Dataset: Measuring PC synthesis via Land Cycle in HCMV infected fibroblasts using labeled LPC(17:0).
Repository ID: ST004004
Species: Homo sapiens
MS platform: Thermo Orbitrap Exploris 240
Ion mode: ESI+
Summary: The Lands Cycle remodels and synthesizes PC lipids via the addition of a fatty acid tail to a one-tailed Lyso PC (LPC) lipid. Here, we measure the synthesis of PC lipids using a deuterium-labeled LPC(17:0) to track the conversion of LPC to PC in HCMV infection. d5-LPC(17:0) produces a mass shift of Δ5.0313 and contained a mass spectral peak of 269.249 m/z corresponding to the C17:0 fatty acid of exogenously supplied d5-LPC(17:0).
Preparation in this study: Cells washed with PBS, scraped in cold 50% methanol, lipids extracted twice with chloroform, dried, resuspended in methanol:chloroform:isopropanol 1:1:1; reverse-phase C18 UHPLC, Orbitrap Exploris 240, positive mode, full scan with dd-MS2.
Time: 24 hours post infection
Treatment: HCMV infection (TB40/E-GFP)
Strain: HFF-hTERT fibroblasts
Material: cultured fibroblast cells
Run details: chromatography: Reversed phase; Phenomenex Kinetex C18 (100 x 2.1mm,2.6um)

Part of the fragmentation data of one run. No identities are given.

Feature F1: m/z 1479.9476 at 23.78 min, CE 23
202.0894=100.0
228.9605=73.1
230.7887=54.2
321.9952=57.5
580.1250=51.5
594.7768=59.9
667.8088=58.5
685.3810=64.9

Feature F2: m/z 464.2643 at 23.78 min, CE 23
108.8508=82.9
138.9281=90.7
174.1522=100.0
207.8907=94.8
216.9515=86.2
361.6744=96.1

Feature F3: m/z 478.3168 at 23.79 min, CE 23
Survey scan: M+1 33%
53.0757=81.6
96.8909=77.9
120.0579=76.6
191.0789=87.8
220.8060=79.1
310.2055=84.1
327.1666=100.0
397.7310=98.1

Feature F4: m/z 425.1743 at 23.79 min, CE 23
123.1270=40.7
155.1427=33.1
166.8769=37.1
228.9699=37.5
425.1744=100.0

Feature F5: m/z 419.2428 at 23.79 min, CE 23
154.9096=75.0
178.8358=95.0
208.1651=76.2
218.9831=100.0
343.4021=83.8

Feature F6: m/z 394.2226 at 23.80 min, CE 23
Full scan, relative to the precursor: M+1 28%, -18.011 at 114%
97.1272=81.7
160.1620=100.0
279.0745=90.2
379.8746=98.8

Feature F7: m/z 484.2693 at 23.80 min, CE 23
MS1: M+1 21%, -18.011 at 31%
85.1013=29.0
101.0351=27.4
104.1407=27.0
202.0895=51.1
436.1755=29.3
484.2762=100.0

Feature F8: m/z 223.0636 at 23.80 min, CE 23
55.0577=26.7
136.8959=29.6
137.9163=27.4
138.0008=27.5
223.0642=100.0

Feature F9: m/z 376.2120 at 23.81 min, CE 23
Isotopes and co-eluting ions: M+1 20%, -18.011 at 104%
62.0788=97.0
228.9622=98.9
229.2384=92.9
342.2580=100.0

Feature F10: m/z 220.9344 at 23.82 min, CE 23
54.1933=18.0
81.0445=16.9
81.2621=17.5
90.9767=100.0
127.1808=15.6

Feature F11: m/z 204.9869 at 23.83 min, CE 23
68.0143=11.2
87.9449=12.6
88.9781=23.4
116.1304=12.3
148.9896=11.9
202.0895=23.1
204.9870=100.0

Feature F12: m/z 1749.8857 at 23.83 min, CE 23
205.9075=84.3
209.3820=72.0
254.2340=78.0
277.7928=89.7
283.7829=87.7
771.6803=100.0
903.1357=93.0
938.6268=90.1
1222.6655=93.2

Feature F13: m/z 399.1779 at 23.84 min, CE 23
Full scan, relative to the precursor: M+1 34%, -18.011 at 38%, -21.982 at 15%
70.0220=2.1
103.1377=2.2
103.1420=2.2
228.9697=3.1
268.3253=1.9
302.6890=1.6
399.1777=100.0

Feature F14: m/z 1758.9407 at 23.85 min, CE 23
202.0893=100.0
207.7023=63.6
220.5843=66.0
304.1716=62.2
373.3214=63.5
661.2814=62.6
728.9077=61.8
758.0784=68.7
1247.2904=67.9
1630.9243=65.4

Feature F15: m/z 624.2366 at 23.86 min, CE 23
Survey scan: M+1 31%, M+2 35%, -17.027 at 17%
91.8627=87.8
102.0334=83.8
129.0429=89.8
293.8184=99.7
317.2937=100.0
322.6545=94.4
369.1176=98.1
598.6429=91.8
609.4429=86.9

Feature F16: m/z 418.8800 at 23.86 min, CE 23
57.2755=59.2
58.3648=57.2
76.9346=64.1
98.7205=76.6
110.6092=61.1
202.0894=100.0
242.4869=61.9

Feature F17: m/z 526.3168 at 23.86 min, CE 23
84.8643=90.6
170.1611=92.9
265.0800=100.0
352.1706=90.0
366.7823=97.4
380.3966=88.8
382.9923=89.6

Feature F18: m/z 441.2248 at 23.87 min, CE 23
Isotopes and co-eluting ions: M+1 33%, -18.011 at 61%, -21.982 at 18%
70.9613=3.4
178.9902=3.4
206.8713=4.6
222.8824=4.2
249.2295=4.0
397.4190=3.9
429.2738=3.5
441.2244=100.0

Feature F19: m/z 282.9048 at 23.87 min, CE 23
250.0019=87.4
261.2419=100.0
268.8618=88.2

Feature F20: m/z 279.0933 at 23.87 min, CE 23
52.0625=5.3
59.2620=6.2
67.3538=5.8
279.0930=100.0

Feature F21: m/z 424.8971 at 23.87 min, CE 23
68.0178=51.4
92.0210=47.6
202.0895=100.0
215.7458=66.5
292.3647=57.3
401.6604=50.5

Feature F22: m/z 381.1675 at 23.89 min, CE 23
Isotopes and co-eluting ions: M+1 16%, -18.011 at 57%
88.3721=6.0
93.2392=5.8
103.2356=5.3
228.9724=7.9
381.1673=100.0

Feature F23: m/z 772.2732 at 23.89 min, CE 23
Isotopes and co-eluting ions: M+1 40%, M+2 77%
208.2411=22.8
215.8810=18.9
228.9663=100.0
249.8262=20.7
552.1122=26.7
563.4453=25.1
621.3965=22.4

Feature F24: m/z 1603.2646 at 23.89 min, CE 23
202.0777=100.0
318.6594=18.7
362.3866=21.1
755.7746=22.9
777.7106=24.7
1557.3340=27.8

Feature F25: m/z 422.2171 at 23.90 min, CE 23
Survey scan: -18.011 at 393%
62.0705=19.6
115.8870=16.1
202.0777=100.0
217.7836=17.9
330.3182=16.5

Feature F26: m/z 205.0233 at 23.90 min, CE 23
74.8816=11.0
80.9813=11.4
88.9782=16.6
130.0574=11.9
151.1693=10.7
160.0355=12.1
202.0774=59.4
205.0231=100.0

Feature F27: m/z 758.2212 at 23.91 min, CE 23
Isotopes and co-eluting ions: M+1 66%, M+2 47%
202.0776=27.5
221.0847=11.3
239.0953=14.8
281.0507=35.4
299.0618=100.0
355.0702=36.6
359.0286=35.5
415.0358=38.4
429.0886=47.5
503.1076=46.3

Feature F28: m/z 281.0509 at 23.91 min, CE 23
57.9635=20.0
106.9095=19.9
129.8848=17.9
130.0442=19.8
172.0475=22.4
202.0775=100.0
203.0818=24.9
205.0861=17.8
281.0513=52.4

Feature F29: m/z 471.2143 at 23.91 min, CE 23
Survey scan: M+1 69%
125.1299=15.2
199.1197=16.9
202.0778=100.0
208.7689=15.6
230.1903=15.0
234.2685=15.2
240.1101=17.9
333.6990=16.4
444.0232=16.9
471.2144=69.1

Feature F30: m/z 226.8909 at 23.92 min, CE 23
69.9541=15.7
133.9812=17.1
202.0778=100.0
226.8909=32.6

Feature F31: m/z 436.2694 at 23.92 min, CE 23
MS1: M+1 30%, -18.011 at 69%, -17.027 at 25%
59.9919=18.9
129.9889=20.4
202.0777=100.0
209.0187=17.0
332.7282=17.8

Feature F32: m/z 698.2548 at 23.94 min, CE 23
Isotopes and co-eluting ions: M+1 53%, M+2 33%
79.9160=58.7
80.9484=46.6
106.9123=49.8
202.0896=100.0
228.9709=55.0
366.3102=52.5
428.7298=50.2
618.0142=48.5

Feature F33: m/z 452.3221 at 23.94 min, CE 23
59.0225=86.0
68.8960=92.3
93.8927=85.0
148.9974=93.4
166.0907=89.0
320.9955=100.0
383.6560=85.4

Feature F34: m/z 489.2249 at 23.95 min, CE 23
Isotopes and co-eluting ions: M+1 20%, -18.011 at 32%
70.9879=5.7
249.1189=5.8
301.9048=6.1
356.2819=5.9
489.2248=100.0

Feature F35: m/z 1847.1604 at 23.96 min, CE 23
155.8388=89.6
254.3606=73.2
275.5281=69.9
291.0168=80.1
1371.9253=75.7
1467.0543=86.3
1488.3271=100.0

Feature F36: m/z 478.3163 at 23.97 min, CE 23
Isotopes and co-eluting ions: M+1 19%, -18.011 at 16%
55.2113=85.3
55.3538=79.5
56.0164=83.2
56.4693=100.0
56.5504=78.5
76.1911=87.5
94.3406=90.0
213.7231=83.6
230.1691=88.5

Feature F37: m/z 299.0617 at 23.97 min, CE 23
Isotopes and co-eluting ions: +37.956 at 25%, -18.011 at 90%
61.9661=63.6
160.0118=63.7
212.9806=63.7
225.1272=100.0
229.1659=63.5
246.7262=70.6
273.8739=72.1

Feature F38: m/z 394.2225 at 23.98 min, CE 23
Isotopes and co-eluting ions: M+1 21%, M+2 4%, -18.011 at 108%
58.6327=78.4
67.4268=100.0
76.0084=78.8
138.9322=72.3
203.3022=85.4

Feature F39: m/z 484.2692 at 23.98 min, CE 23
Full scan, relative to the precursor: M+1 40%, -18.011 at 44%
63.8993=27.7
112.9299=39.2
128.0456=30.5
150.1803=32.2
166.1198=31.9
264.8934=28.1
419.2600=31.9
434.3719=40.3
452.1618=30.7
484.2747=100.0

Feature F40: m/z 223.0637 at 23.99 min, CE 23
89.9285=19.5
100.9264=20.9
138.1228=18.0
187.8575=20.4
192.0967=22.6
223.0641=100.0

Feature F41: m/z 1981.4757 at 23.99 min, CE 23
163.0298=71.0
224.2798=80.4
228.9686=100.0
1008.8684=97.9
1198.3422=87.0
1209.5780=80.3
1423.2013=84.6
1503.8204=87.8

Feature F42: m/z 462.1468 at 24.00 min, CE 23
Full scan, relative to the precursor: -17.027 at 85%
86.1002=94.6
210.7552=100.0
265.2484=91.8
297.9527=93.5

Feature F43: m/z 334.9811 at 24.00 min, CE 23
80.9629=100.0
103.9050=92.4
235.9099=92.6

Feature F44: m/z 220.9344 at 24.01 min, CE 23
86.9138=28.0
90.9767=100.0
130.9093=26.8

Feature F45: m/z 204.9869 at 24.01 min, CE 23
88.9781=16.4
200.0734=10.6
202.0893=18.6
204.9867=100.0

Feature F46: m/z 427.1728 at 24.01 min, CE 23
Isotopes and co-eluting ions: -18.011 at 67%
76.0283=17.3
84.9912=18.7
85.9735=22.2
124.0885=18.0
363.0627=21.4
427.1742=100.0

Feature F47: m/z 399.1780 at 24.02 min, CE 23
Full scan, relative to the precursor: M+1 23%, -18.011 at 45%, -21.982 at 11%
53.9586=2.2
202.0896=3.9
221.9410=2.5
253.2335=2.3
394.4427=2.0
399.1776=100.0

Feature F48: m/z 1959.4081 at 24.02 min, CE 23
153.4167=22.1
202.0895=42.4
228.9709=100.0
284.1111=23.8
562.7396=25.2
641.3323=22.8

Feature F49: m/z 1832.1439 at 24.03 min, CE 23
202.0895=100.0
211.6856=56.2
264.1484=69.1
427.7130=59.5
875.4357=69.5

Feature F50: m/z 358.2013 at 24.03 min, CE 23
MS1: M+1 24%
88.9784=61.7
167.8152=67.9
228.9597=69.8
228.9711=100.0
282.2836=73.3
313.9582=69.1
338.3329=62.6
358.1985=89.2

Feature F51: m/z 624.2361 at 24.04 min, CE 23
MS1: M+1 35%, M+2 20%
228.9671=100.0
238.9707=86.4
313.7657=80.3
416.2205=80.4

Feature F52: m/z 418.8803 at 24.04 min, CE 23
63.9977=54.7
108.0374=49.1
203.0092=46.3
228.9703=100.0
299.8961=59.0
306.8211=51.4
371.2898=48.9
410.9637=44.5

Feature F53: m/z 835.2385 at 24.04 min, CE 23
103.9444=55.0
107.9669=75.9
144.9964=52.2
173.8663=51.9
202.0894=75.0
206.1244=50.0
356.0716=50.2
357.0671=100.0
413.1792=56.9
455.8792=51.7

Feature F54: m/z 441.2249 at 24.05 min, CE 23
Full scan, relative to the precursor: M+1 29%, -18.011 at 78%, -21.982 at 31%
55.0040=3.8
68.9537=3.8
114.0575=3.6
303.9987=3.3
441.2244=100.0

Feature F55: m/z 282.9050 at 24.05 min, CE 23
73.0237=19.5
83.0751=21.0
112.9431=15.9
156.0738=18.7
228.9662=100.0

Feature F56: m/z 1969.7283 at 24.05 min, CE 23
197.0617=63.3
202.0894=100.0
246.0504=65.3
271.3262=69.8
403.2017=64.2
453.6168=75.8
547.2350=85.0
584.4215=74.8
624.5989=69.7
1590.2616=76.7

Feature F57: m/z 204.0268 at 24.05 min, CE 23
55.0234=16.9
88.9784=19.8
100.1119=15.7
185.1212=18.7
202.0895=34.3
204.0268=100.0

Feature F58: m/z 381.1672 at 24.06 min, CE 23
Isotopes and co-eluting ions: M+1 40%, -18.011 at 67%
88.9783=5.4
97.0347=5.6
161.1774=5.0
201.1193=5.5
222.9874=5.3
235.8694=6.0
262.7167=6.6
301.1601=7.0
368.2041=5.4
381.1670=100.0

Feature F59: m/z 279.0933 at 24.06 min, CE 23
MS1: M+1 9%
50.7530=4.7
58.5355=4.8
59.5228=5.2
76.7455=4.6
99.4984=5.5
128.3002=4.5
145.4445=4.6
158.6198=4.8
268.4707=5.6
279.0931=100.0

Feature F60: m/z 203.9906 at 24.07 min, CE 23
108.9406=17.9
180.1096=14.8
202.0894=31.0
203.9900=100.0

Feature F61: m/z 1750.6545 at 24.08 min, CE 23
223.2515=23.9
228.9696=100.0
311.5513=24.0
343.9121=25.4
458.6526=24.0
940.3929=28.0
1006.1430=28.7
1019.6626=29.5
1099.3718=27.4
1106.3516=23.4

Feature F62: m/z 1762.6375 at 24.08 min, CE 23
154.0119=77.4
393.7430=91.4
418.9290=78.2
424.7137=86.4
496.5362=85.4
711.6026=89.5
1098.8795=80.4
1352.6416=78.9
1470.5592=100.0
1687.6722=89.2

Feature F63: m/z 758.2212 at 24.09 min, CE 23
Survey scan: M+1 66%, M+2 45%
221.0848=24.0
239.0949=20.5
281.0509=40.7
299.0616=100.0
341.0176=15.4
355.0696=51.9
359.0286=48.1
415.0359=51.9
429.0885=77.1
503.1066=50.2

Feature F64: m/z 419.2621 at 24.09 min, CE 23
165.1319=79.4
195.0543=74.1
215.9268=79.0
228.9652=100.0
297.1301=86.4

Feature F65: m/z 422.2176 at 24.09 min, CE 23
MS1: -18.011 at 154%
58.8995=19.5
86.9803=24.7
98.9558=25.8
202.0896=42.5
228.9634=100.0
247.0316=21.0
272.8329=22.4
307.3069=21.5
308.2195=22.7

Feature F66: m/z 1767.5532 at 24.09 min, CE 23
150.9539=78.0
211.1849=82.3
213.5376=79.3
243.8828=77.9
387.8429=84.6
394.0151=78.5
624.4264=100.0
1054.8853=97.7
1109.6088=86.0
1505.9650=89.7

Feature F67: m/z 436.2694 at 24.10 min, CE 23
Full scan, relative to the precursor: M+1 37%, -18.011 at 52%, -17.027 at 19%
190.2404=46.5
202.0895=100.0
219.9480=49.8
221.8604=48.9
313.0033=50.8
431.4380=52.4

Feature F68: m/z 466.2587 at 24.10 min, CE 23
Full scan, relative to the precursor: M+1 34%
202.0894=100.0
204.1176=43.8
209.1824=43.1
219.1518=40.2
228.9625=57.8
316.2083=47.1

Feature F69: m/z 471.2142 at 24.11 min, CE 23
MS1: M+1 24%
57.0426=15.0
119.9322=18.4
228.9612=62.2
314.9289=14.8
404.7440=17.9
444.3555=16.2
471.2153=100.0

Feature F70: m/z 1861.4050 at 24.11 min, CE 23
198.1337=52.5
202.0894=100.0
223.3780=53.2
303.7060=55.8
376.8232=53.1
442.0805=50.6
546.7938=57.2
696.3127=53.7
1195.0496=68.4

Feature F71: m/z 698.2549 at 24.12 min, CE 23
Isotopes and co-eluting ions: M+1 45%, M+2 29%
112.9699=51.7
198.9161=53.6
202.0895=100.0
228.9604=54.3
360.8546=52.3
369.1206=61.7
393.1974=56.4
523.5999=60.0
559.0159=50.7
624.4724=63.9

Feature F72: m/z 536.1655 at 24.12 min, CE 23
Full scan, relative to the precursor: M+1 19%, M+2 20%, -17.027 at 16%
61.9581=45.0
65.9868=54.0
202.0894=100.0
228.9664=44.5
259.8850=48.2
281.0496=48.7
296.0477=52.2
299.0621=92.2
415.0362=97.5
475.2677=45.1

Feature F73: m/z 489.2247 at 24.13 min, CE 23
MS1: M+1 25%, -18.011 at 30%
58.9919=5.3
127.0898=5.3
228.9522=4.9
228.9677=6.2
245.7762=4.9
366.0342=5.7
395.4429=5.5
433.6703=5.8
489.2243=100.0

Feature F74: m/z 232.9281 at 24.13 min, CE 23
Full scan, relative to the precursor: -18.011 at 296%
229.1658=100.0

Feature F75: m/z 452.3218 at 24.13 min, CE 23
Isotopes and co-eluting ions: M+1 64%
54.8472=76.9
62.7118=73.0
66.5428=73.0
81.3440=74.1
151.1806=73.7
174.9496=70.2
227.3626=73.5
266.3649=77.1
274.4650=100.0
292.9277=77.6

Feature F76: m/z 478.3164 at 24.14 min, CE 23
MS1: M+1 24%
58.9365=33.0
61.7877=35.3
97.2895=29.8
105.5305=31.1
141.2523=30.2
184.5206=27.9
228.9672=100.0
233.2757=28.2
251.4899=30.0
285.5425=33.0

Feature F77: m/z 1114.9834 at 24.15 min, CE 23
154.8367=87.3
250.0832=93.0
362.0710=100.0
428.2090=85.6

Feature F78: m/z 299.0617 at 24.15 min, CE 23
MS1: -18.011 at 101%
59.9807=35.6
101.9310=44.7
225.1279=100.0
281.0515=38.9

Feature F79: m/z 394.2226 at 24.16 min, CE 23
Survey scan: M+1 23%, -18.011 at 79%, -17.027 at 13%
98.9275=15.8
99.0717=16.5
100.9434=15.6
202.0779=100.0

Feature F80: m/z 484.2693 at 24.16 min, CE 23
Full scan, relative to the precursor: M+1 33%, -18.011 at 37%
53.0291=15.3
64.8895=13.6
101.0167=16.5
202.0780=100.0
380.7707=14.5
440.4453=12.9
457.1232=15.4
484.2756=34.1

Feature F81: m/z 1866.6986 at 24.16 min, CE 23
202.0780=100.0
295.3059=21.4
318.4891=20.2
675.7984=22.4
944.6769=21.6
954.6033=23.1
1047.1906=22.3
1053.0150=25.0
1423.2927=24.6
1581.5719=24.0

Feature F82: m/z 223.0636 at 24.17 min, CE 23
70.0427=18.7
78.0832=17.4
163.9424=17.2
202.0778=94.8
203.0830=23.8
223.0641=100.0

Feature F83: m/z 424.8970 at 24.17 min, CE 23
58.9422=14.9
70.0472=14.9
79.8990=16.4
183.0800=15.0
202.0782=100.0
247.2648=17.6
286.9157=17.5

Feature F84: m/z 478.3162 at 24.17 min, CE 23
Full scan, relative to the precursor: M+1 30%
103.8901=20.5
118.8389=21.4
202.0782=100.0
207.2189=21.6
212.2282=20.2
228.9672=25.5
247.8982=20.9
409.6923=22.1

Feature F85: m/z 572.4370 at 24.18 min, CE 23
87.9106=15.3
113.9221=17.3
191.0467=16.5
200.1736=15.0
202.0780=100.0

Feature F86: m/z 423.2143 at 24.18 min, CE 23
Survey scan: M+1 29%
56.0426=4.9
67.0503=5.2
202.0779=33.9
423.2143=100.0

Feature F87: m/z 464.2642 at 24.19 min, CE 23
97.1038=14.2
179.1784=15.7
202.0779=100.0
228.9613=24.8
259.0796=15.2
304.0825=15.8
313.7022=15.4
320.3667=14.2
354.3792=14.1

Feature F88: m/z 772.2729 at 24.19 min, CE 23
202.0782=100.0
226.0529=27.4
315.9763=25.3
633.5271=29.5
644.3903=26.3
655.0998=30.6
662.0756=26.6
727.2938=25.3

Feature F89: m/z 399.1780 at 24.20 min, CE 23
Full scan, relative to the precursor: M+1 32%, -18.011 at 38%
70.0445=1.8
152.8561=2.0
226.9045=1.8
247.7977=1.7
279.8083=1.9
322.3838=1.9
399.1774=100.0

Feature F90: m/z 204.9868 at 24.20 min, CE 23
88.9782=18.8
176.8943=21.6
180.9032=12.6
204.9870=100.0

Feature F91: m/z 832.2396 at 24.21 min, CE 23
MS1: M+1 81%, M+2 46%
202.0894=18.1
221.0851=32.0
228.9632=13.3
239.0947=12.3
281.0511=14.8
299.0621=34.7
355.0695=100.0
369.1221=11.1
415.0369=10.8
429.0873=10.5

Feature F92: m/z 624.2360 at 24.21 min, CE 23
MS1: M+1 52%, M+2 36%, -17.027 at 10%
66.0605=23.9
228.9551=43.4
228.9702=100.0
394.4532=24.3
455.5100=24.8
576.1094=25.9
605.3734=25.8

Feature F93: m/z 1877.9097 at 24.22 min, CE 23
202.0895=100.0
238.3946=62.0
410.4725=60.8
1105.4382=65.1
1685.5991=63.3

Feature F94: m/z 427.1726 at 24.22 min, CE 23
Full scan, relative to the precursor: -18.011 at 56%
55.0613=18.7
83.9314=14.4
85.9111=14.8
97.0837=19.1
220.8642=15.1
254.2564=15.1
365.1294=16.9
427.1721=100.0

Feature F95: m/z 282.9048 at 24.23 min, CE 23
50.6599=86.1
73.5166=100.0
77.6454=76.2
228.9661=86.5

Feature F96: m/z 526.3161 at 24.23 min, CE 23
64.0850=62.6
182.0348=54.1
202.0894=100.0
289.8231=52.8
337.7135=49.1

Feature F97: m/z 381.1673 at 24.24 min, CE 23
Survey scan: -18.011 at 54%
66.8564=5.1
68.5550=4.7
73.1811=5.4
106.7895=4.7
148.3964=4.7
228.9677=5.9
232.2119=6.1
355.5552=5.4
381.1672=100.0

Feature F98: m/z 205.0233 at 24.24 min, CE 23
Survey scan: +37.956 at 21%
62.9324=9.9
67.0274=8.6
88.9783=19.6
102.1182=8.7
123.1068=12.0
124.0446=9.3
205.0232=100.0

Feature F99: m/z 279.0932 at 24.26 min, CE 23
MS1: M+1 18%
84.0271=5.2
88.9788=4.8
136.8521=4.8
228.9590=15.1
228.9743=11.0
256.1977=4.8
279.0934=100.0

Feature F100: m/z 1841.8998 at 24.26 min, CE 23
202.0893=100.0
204.5876=57.6
231.0937=55.0
244.5173=55.0
254.9385=53.2
282.9112=57.9
622.0633=64.7
858.8163=72.8
909.5486=63.6
1652.4888=62.3
